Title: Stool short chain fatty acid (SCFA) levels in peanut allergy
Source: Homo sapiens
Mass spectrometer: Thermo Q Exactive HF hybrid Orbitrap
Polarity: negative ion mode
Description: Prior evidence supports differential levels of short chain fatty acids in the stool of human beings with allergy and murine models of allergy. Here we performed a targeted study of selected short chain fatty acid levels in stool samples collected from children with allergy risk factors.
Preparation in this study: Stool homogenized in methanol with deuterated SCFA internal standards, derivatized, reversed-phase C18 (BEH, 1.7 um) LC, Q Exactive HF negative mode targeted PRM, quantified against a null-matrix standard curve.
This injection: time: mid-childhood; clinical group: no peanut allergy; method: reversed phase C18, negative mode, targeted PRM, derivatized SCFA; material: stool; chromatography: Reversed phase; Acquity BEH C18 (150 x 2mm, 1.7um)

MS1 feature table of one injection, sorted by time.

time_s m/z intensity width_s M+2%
335 172.9575 6.9e3 5 -
335 350.0403 6.5e3 3 -
335 179.0559 6.0e3 2 -
335 222.9158 5.6e3 4 -
335 396.9859 1.1e4 4 -
335 258.8195 7.1e3 38 -
335 307.9169 6.8e3 5 -
335 382.0215 6.8e3 4 -
335 175.8868 6.7e3 5 -
335 345.8649 5.8e3 6 -
335 187.0972 5.4e3 5 -
336 283.9546 7.4e3 7 -
336 337.0411 5.9e3 4 -
336 252.9969 7.7e3 4 -
336 191.9301 5.9e3 3 -
336 253.8271 7.1e3 12 -
336 179.0346 6.8e3 4 -
336 219.0086 6.7e3 29 -
336 168.9056 5.8e3 3 -
337 329.1375 6.0e3 2 -
337 256.9556 5.8e3 2 -
337 341.9063 5.5e3 3 -
338 157.0864 6.2e3 5 -
338 227.9015 5.9e3 4 -
338 153.0166 5.5e3 2 -
338 268.0945 2.2e4 3 -
338 308.9986 1.0e4 25 -
338 346.1243 9.6e3 3 -
338 221.0043 7.5e3 27 -
338 208.8400 6.9e3 3 -
338 210.9835 6.0e3 9 -
338 178.9933 5.4e3 2 -
339 370.8872 5.9e3 6 -
339 206.0571 5.7e3 5 -
339 317.0071 8.2e3 46 -
339 287.0890 7.4e3 5 -
339 172.8315 6.6e3 28 -
339 165.0551 6.2e3 2 -
339 288.9010 5.4e3 3 -
339 227.9130 7.1e3 9 -
339 209.0665 6.5e3 6 -
339 262.8927 6.3e3 5 -
339 240.8709 5.5e3 3 -
340 273.0636 7.9e3 2 -
340 169.0501 6.6e3 7 -
340 179.9024 6.3e3 3 -
340 281.0260 5.9e3 2 -
340 206.9886 1.1e4 9 -
340 236.9993 9.9e3 14 -
340 323.9013 7.9e3 10 -
340 204.9368 5.6e3 16 -
340 336.8915 5.5e3 1 -
341 211.9182 9.4e3 66 -
341 170.8703 9.2e3 5 -
341 333.9301 6.9e3 3 -
341 236.8876 6.4e3 6 -
341 334.9980 6.3e3 5 -
341 180.8122 1.1e4 3 -
341 230.9001 8.3e3 3 -
341 327.8599 7.4e3 4 -
341 233.0046 5.9e3 10 -
341 225.0620 1.1e4 39 -
341 212.9108 8.7e3 3 -
341 257.9194 7.7e3 12 -
341 161.9130 6.9e3 3 -
341 304.9143 1.4e4 8 -
341 222.9112 1.0e4 7 -
341 248.9002 8.5e3 7 -
341 235.0037 7.1e3 6 -
342 209.9211 2.0e4 3 -
342 410.9901 1.1e4 2 -
342 366.9894 1.1e4 2 -
342 259.9342 8.6e3 64 -
342 160.9153 8.4e3 2 -
342 182.8964 8.2e3 10 -
342 265.0946 1.9e4 3 -
342 191.0196 1.5e4 5 -
342 218.9885 1.0e4 2 -
342 160.9822 7.9e3 2 -
343 176.8169 2.5e4 12 -
343 374.9074 1.4e4 2 -
343 240.9288 2.2e4 3 -
343 154.0139 1.9e4 2 -
343 171.0070 1.5e4 10 -
343 477.9745 1.5e4 5 -
343 325.0987 1.4e4 2 -
343 254.9899 1.4e4 3 -
343 174.9972 1.3e4 9 -
343 154.8978 9.4e3 5 -
343 196.3434 2.1e4 6 -
343 197.8119 2.0e4 6 -
343 273.0926 1.6e4 5 -
344 273.0173 2.0e4 3 -
344 165.0187 1.9e4 71 -
344 297.0014 1.7e4 3 -
344 173.0225 1.6e4 5 -
344 343.0757 1.4e4 3 -
344 190.9473 2.7e4 6 -
344 291.9562 2.5e4 5 -
344 305.9941 2.2e4 6 -
